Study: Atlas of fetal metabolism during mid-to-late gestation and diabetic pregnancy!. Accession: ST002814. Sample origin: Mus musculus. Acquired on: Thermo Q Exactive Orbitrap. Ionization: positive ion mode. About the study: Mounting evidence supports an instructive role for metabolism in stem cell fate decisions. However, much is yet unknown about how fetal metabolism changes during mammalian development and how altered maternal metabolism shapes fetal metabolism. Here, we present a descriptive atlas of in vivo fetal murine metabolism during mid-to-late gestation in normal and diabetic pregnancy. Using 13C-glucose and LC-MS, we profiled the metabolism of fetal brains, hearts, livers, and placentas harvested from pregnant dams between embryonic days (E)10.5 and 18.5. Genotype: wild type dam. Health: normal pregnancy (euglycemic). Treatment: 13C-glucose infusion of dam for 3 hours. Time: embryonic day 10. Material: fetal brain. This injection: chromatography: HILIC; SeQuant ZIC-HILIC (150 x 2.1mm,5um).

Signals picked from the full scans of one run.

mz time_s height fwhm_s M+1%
234.9591 1102 6.3e4 22 -
116.0818 1102 6.2e4 46 -
190.9533 1102 6.1e4 26 -
168.9665 1102 6.1e4 27 -
234.8790 1102 6.0e4 26 -
506.8721 1102 5.8e4 23 -
398.8835 1102 5.5e4 26 -
780.7984 1102 5.3e4 29 -
804.7541 1102 5.2e4 23 -
127.9692 1102 5.2e4 26 -
664.3465 1102 5.1e4 22 61
591.3554 1102 4.8e4 19 51
658.7708 1102 4.7e4 26 -
128.8364 1102 4.6e4 22 -
497.8536 1102 4.6e4 22 -
274.8602 1102 4.3e4 23 -
145.9796 1102 4.3e4 29 -
234.9012 1102 4.3e4 22 -
274.7871 1102 4.3e4 26 -
592.8007 1102 3.9e4 23 -
169.9793 1102 3.9e4 26 -
296.9752 1102 3.8e4 26 -
358.8793 1102 3.8e4 29 -
525.8976 1102 3.8e4 16 -
748.3285 1102 3.5e4 22 49
296.8638 1102 3.4e4 23 -
580.3645 1102 3.2e4 23 57
413.8716 1102 3.2e4 19 -
707.8089 1102 3.1e4 29 -
88.9782 1102 3.0e4 13 -
168.9773 1102 2.7e4 26 -
602.3463 1102 2.4e4 22 -
854.2926 1102 2.4e4 22 -
686.3284 1102 2.3e4 26 -
252.0245 1102 2.3e4 26 -
274.9862 1102 1.8e4 26 -
234.9655 1102 1.5e4 19 -
168.8880 1106 1.6e5 20 -
128.9728 1106 8.9e4 33 -
234.8205 1106 4.3e4 26 -
82.0266 1106 3.3e4 29 -
257.0985 1106 3.1e4 40 -
356.8956 1106 2.6e4 26 -
107.0703 1106 1.9e4 451 -
143.9843 1106 1.6e4 46 -
128.9392 1109 1.3e5 26 -
128.9350 1109 1.2e5 20 -
128.9328 1109 9.1e4 14 -
180.9633 1109 4.5e4 43 -
168.9145 1109 4.1e4 29 -
162.9284 1109 3.9e4 50 -
640.8317 1109 2.7e4 13 -
713.8236 1112 3.6e4 14 -
808.7956 1112 3.1e4 17 -
682.8228 1112 3.0e4 13 -
609.8322 1112 1.9e4 13 -
356.8544 1116 2.4e5 20 -
418.8549 1116 1.7e5 20 -
564.8370 1116 1.5e5 20 -
480.8549 1116 1.5e5 20 -
396.8469 1116 1.2e5 20 -
648.8190 1116 1.1e5 17 -
502.8368 1116 1.1e5 20 -
626.8372 1116 1.0e5 20 -
440.8368 1116 8.8e4 20 -
732.8009 1116 8.8e4 17 -
710.8191 1116 7.3e4 17 -
586.8188 1116 6.8e4 17 -
670.8009 1116 6.5e4 17 -
462.8186 1116 6.0e4 17 -
816.7831 1116 5.8e4 17 -
900.7647 1116 3.6e4 14 -
524.8191 1116 3.6e4 17 -
794.8016 1116 3.2e4 14 -
84.9115 1116 3.0e4 20 -
984.7470 1116 2.5e4 17 -
714.7658 1116 2.2e4 14 -
374.8909 1119 2.5e5 20 -
268.9012 1119 2.1e5 24 -
458.8730 1119 1.1e5 23 -
144.9730 1119 6.6e4 34 -
748.7748 1119 4.3e4 13 -
152.9717 1119 4.2e4 27 -
336.8699 1119 3.9e4 17 -
230.9071 1119 3.6e4 24 -
478.7923 1119 3.2e4 13 -
192.9642 1119 2.4e4 17 -
228.0058 1119 2.3e4 44 -
142.0051 1119 2.1e4 51 -
184.9861 1119 2.0e4 24 -
630.7837 1119 2.0e4 17 -
258.9355 1119 1.6e4 14 -
558.8290 1123 1.8e5 20 -
372.8283 1123 1.3e5 24 -
144.9077 1123 1.0e5 13 -
224.9116 1123 8.6e4 38 -
580.8109 1123 8.0e4 20 -
434.8287 1123 7.7e4 20 -
496.8288 1123 7.3e4 24 -
144.8795 1123 7.1e4 27 -
144.9331 1123 6.8e4 17 -
144.9476 1123 6.4e4 34 -
664.7929 1123 6.2e4 13 -
412.8215 1123 5.7e4 17 -
518.8106 1123 5.1e4 17 -
642.8110 1123 4.9e4 17 -
726.7922 1123 4.2e4 17 -
456.8105 1123 3.7e4 20 -
602.7920 1123 3.2e4 17 -
560.8273 1123 3.0e4 20 -
78.9482 1123 1.9e4 14 -
144.9167 1123 1.5e4 24 -
412.8467 1126 2.3e5 24 -
390.8648 1126 1.4e5 27 -
474.8470 1126 9.4e4 24 -
112.9797 1126 7.6e4 34 -
680.7667 1126 5.4e4 17 -
308.8549 1126 4.7e4 27 -
534.7845 1126 3.8e4 24 -
352.8442 1126 3.7e4 24 -
472.7848 1126 3.6e4 24 -
414.8444 1126 3.1e4 27 -
222.9165 1126 2.9e4 31 -
764.7483 1126 2.8e4 20 -
202.9171 1126 2.6e4 27 -
742.7665 1126 2.6e4 24 -
618.7661 1126 2.5e4 17 -
494.7658 1126 2.4e4 20 -
598.7835 1126 2.0e4 20 -
864.7044 1126 1.9e4 14 -
78.9635 1126 1.9e4 31 -
78.9373 1126 1.4e4 34 -
476.8455 1126 1.3e4 20 -
80.9541 1129 1.7e5 34 -
574.8029 1129 1.6e5 27 9
596.7848 1129 9.1e4 24 -
388.8021 1129 8.5e4 24 -
284.8750 1129 8.3e4 31 -
450.8024 1129 6.2e4 24 -
124.9434 1129 4.7e4 31 -
674.7585 1129 4.5e4 24 -
658.7846 1129 4.0e4 24 -
780.7227 1129 3.6e4 20 -
428.7955 1129 3.3e4 20 -
796.6958 1129 3.1e4 28 -
550.7587 1129 3.1e4 24 -
634.7405 1129 2.9e4 17 -
758.7401 1129 2.5e4 20 -
896.6526 1129 2.2e4 24 -
718.7229 1129 2.2e4 20 -
392.8627 1129 2.0e4 24 -
178.9024 1129 2.0e4 31 -
510.7396 1129 1.9e4 24 -
514.8010 1129 1.6e4 14 -
662.7338 1129 1.3e4 28 -
200.8178 1129 1.2e4 24 -
818.6768 1129 1.0e4 24 -
322.8308 1133 2.6e5 24 -
366.8204 1133 2.6e5 24 -
428.8206 1133 2.4e5 24 -
406.8388 1133 1.6e5 24 -
490.8209 1133 1.1e5 24 -
612.7586 1133 9.0e4 24 -
628.7325 1133 7.6e4 28 -
512.8030 1133 7.3e4 24 -
164.8971 1133 6.3e4 27 -
368.8182 1133 6.0e4 20 -
466.7765 1133 5.9e4 21 -
324.8287 1133 5.8e4 24 -
404.7761 1133 5.3e4 24 -
712.7145 1133 4.6e4 28 19
690.7319 1133 4.3e4 24 -
272.0319 1133 3.7e4 44 -
144.9039 1133 3.2e4 20 -
614.7568 1133 3.1e4 20 -
488.7588 1133 2.7e4 21 -
774.7141 1133 2.7e4 24 -
300.8489 1133 2.6e4 21 -
176.8821 1133 2.6e4 14 -
482.7505 1133 2.5e4 21 -
444.7688 1133 2.4e4 24 -
566.7323 1133 2.3e4 21 -
492.8191 1133 2.1e4 24 -
94.9544 1133 2.1e4 21 -
89.0688 1133 2.1e4 28 -
390.8001 1133 2.0e4 17 -
78.9747 1133 1.8e4 41 -
286.8731 1133 1.6e4 17 -
504.7319 1133 1.5e4 28 -
81.9882 1133 1.4e4 24 -
94.9326 1133 1.4e4 17 -
184.0727 1133 1.3e4 238 -
651.7445 1133 1.1e4 28 -
147.1011 1133 9.2e3 248 -
360.8124 1136 2.8e5 21 -
276.8305 1136 2.6e5 24 -
444.7945 1136 2.1e5 21 -
590.7767 1136 1.7e5 24 8
382.7943 1136 1.7e5 21 -
338.8305 1136 1.4e5 24 -
232.8409 1136 1.4e5 24 -
300.8103 1136 1.3e5 24 -
338.8046 1136 1.2e5 21 -
606.7506 1136 1.2e5 24 -
238.8747 1136 1.1e5 24 -
422.8125 1136 1.1e5 24 -
140.9171 1136 1.1e5 27 -
506.7949 1136 1.0e5 21 -
79.9901 1136 9.9e4 31 -
243.9797 1136 8.4e4 62 -
528.7765 1136 7.7e4 24 -
362.8101 1136 7.4e4 24 -
278.8286 1136 7.3e4 24 -
460.7684 1136 7.2e4 24 -
376.7863 1136 6.9e4 21 -
180.8709 1136 6.6e4 24 -
446.7922 1136 6.2e4 21 -
398.7683 1136 5.6e4 21 -
522.7686 1136 5.6e4 21 -
222.9010 1136 5.6e4 27 -
198.9222 1136 5.1e4 69 -
340.8285 1136 5.0e4 24 -
430.8185 1136 4.9e4 24 -
608.7488 1136 4.7e4 24 -
622.7246 1136 4.7e4 21 -
384.7922 1136 4.6e4 24 -
544.7504 1136 4.5e4 24 -
696.7406 1136 4.5e4 24 -
232.0395 1136 4.4e4 80 -
354.7784 1136 4.2e4 17 -
644.7061 1136 4.1e4 24 -
438.7866 1136 3.9e4 21 -
240.8854 1136 3.7e4 27 -
234.8391 1136 3.7e4 24 -
340.8028 1136 3.5e4 21 -
508.7929 1136 3.5e4 21 -
408.8365 1136 3.5e4 21 -
424.8101 1136 3.2e4 17 -
812.6705 1136 2.7e4 24 -
630.7305 1136 2.7e4 21 -
378.7841 1136 2.6e4 21 -
160.9099 1136 2.4e4 31 -
420.7497 1136 2.3e4 21 -
316.7841 1136 2.2e4 21 -
530.7747 1136 2.2e4 21 -
706.7050 1136 2.1e4 24 -
650.7136 1136 2.1e4 21 -
750.6686 1136 2.1e4 24 -
524.7666 1136 2.0e4 21 -
400.7664 1136 2.0e4 21 -
546.7482 1136 1.9e4 24 -
646.7049 1136 1.9e4 21 -
286.8346 1136 1.9e4 14 -
692.7306 1136 1.8e4 17 -
560.7236 1136 1.8e4 17 -
98.9260 1136 1.7e4 21 -
666.6866 1136 1.7e4 24 -
880.6771 1136 1.6e4 27 -
78.9640 1136 1.6e4 34 -
78.9584 1136 1.6e4 21 -
766.6426 1136 1.5e4 21 -
160.8899 1136 1.5e4 24 -
136.9458 1136 1.5e4 41 -
302.8084 1136 1.5e4 17 -
406.7741 1136 1.5e4 14 -
160.9148 1136 1.5e4 14 -
204.8894 1136 1.3e4 21 -
582.7054 1136 1.2e4 24 -
288.0056 1139 8.2e4 66 -
160.9240 1139 7.4e4 31 -
160.8796 1139 6.6e4 21 -
314.7861 1139 6.5e4 21 -
728.6882 1139 3.8e4 34 25
462.7661 1139 3.0e4 21 -
240.8728 1139 2.4e4 24 -
160.9295 1139 2.3e4 21 -
734.6961 1139 2.1e4 28 -
220.8633 1139 2.0e4 21 -
912.6275 1139 1.9e4 21 -
94.9047 1139 1.9e4 28 -
200.9344 1139 1.3e4 28 -
273.0723 1139 1.3e4 34 -
290.0034 1139 1.3e4 59 -
762.6901 1139 1.1e4 28 -
182.9483 1139 1.1e4 24 -
421.1718 1143 2.4e4 72 -
744.6617 1143 1.8e4 63 -
670.7228 1143 1.5e4 31 -
828.6440 1143 1.4e4 38 -
701.7226 1143 1.1e4 24 -
245.9781 1146 8.9e3 59 -
277.0938 1150 5.8e4 87 -
468.2421 1150 9.6e3 221 -
250.0365 1150 7.9e3 52 -
157.9791 1153 8.5e3 73 -
844.6175 1170 8.3e3 38 -
682.6599 1170 6.5e3 25 -
279.1004 1170 5.8e3 201 -
944.5756 1170 4.8e3 17 -
660.6796 1174 2.2e4 32 -
722.6793 1174 1.2e4 31 -
640.6968 1174 1.2e4 21 -
576.6975 1174 7.7e3 14 -
562.7221 1174 7.3e3 25 -
782.6163 1174 7.2e3 21 -
822.6354 1174 7.1e3 18 -
498.7243 1174 6.9e3 14 -
250.0392 1174 6.8e3 45 -
724.6783 1174 6.6e3 14 -
626.7245 1174 5.6e3 28 -
602.7147 1174 4.9e3 14 -
201.1479 1174 4.7e3 50 -
476.7423 1177 2.6e4 25 -
538.7423 1177 2.0e4 28 -
624.7223 1177 1.8e4 32 -
478.7404 1177 1.2e4 25 -
414.7432 1177 1.2e4 21 -
440.7847 1177 9.7e3 25 -
676.6530 1177 9.1e3 17 -
738.6524 1177 7.2e3 14 -
370.7525 1177 7.0e3 14 -
198.0064 1177 6.2e3 74 -
252.0544 1177 5.1e3 31 -
376.7862 1181 5.8e4 28 -
314.7861 1181 4.4e4 28 -
638.6977 1181 2.7e4 21 -
438.7863 1181 2.7e4 28 -
378.7840 1181 2.0e4 28 -
316.7841 1181 1.5e4 28 -
760.6355 1181 1.4e4 25 -
662.6777 1181 1.2e4 32 -
418.7544 1181 9.0e3 21 -
250.0635 1181 8.3e3 49 -
540.7402 1181 8.0e3 21 -
141.0654 1181 5.6e3 194 -
598.6796 1181 5.5e3 25 -
387.9616 1181 5.3e3 18 -
112.0505 1181 4.7e3 21 -
84.0447 1181 4.4e3 32 -
254.8640 1184 2.5e4 28 -
234.8648 1184 1.8e4 28 -
336.8091 1184 1.5e4 28 -
212.0722 1184 1.5e4 32 -
290.8310 1184 1.3e4 28 -
438.7486 1184 1.2e4 28 -
212.1215 1184 1.1e4 75 -
216.9087 1184 1.1e4 56 -
372.7767 1184 1.0e4 25 -
520.6920 1184 8.5e3 21 -
332.7873 1184 8.2e3 28 -
236.8626 1184 8.1e3 25 -
212.1192 1184 8.0e3 28 -
454.7228 1184 7.7e3 18 -
376.8012 1184 7.3e3 18 -
292.8293 1184 6.4e3 14 -
250.8065 1184 5.5e3 14 -
183.1374 1184 5.4e3 117 -
212.0137 1188 3.0e4 25 -
250.8425 1188 1.9e4 32 -
356.8024 1188 1.4e4 36 -
212.8512 1188 1.3e4 36 -
164.0913 1188 9.2e3 228 -
402.7807 1188 6.4e3 28 -
250.8962 1188 6.3e3 22 -
154.9175 1188 5.9e3 25 -
208.1542 1188 5.7e3 180 -
118.1005 1188 5.3e3 56 -
152.9197 1191 2.6e4 43 -
172.9189 1191 2.4e4 52 -
194.8764 1191 2.0e4 43 -
320.8354 1191 1.5e4 39 -
174.8954 1191 1.4e4 39 -
316.8142 1191 1.2e4 28 -
504.7185 1191 8.5e3 25 -
276.8553 1191 7.1e3 18 -
371.9879 1191 6.3e3 21 -
342.8259 1191 6.2e3 22 -
260.8978 1191 6.0e3 32 -
124.0399 1191 5.8e3 103 -
235.9023 1191 5.1e3 22 -
218.8909 1195 3.4e4 32 -
238.8903 1195 2.4e4 39 -
274.8574 1195 1.8e4 32 -
153.9573 1195 1.6e4 98 -
360.8278 1195 7.3e3 18 -
282.8799 1195 6.6e3 18 -
234.8329 1195 6.1e3 14 -
287.2205 1195 5.8e3 82 -
574.8025 1195 5.7e3 18 -
156.9902 1195 4.6e3 53 -
212.0106 1199 2.6e4 21 -
234.8692 1199 2.2e4 25 -
258.8834 1199 2.0e4 32 -
196.8775 1199 1.9e4 32 -
300.8404 1199 1.5e4 28 -
220.8891 1199 1.1e4 29 -
516.8416 1199 7.9e3 25 -
316.8671 1199 7.2e3 18 -
212.9112 1199 7.0e3 21 -
304.8616 1199 6.7e3 14 -
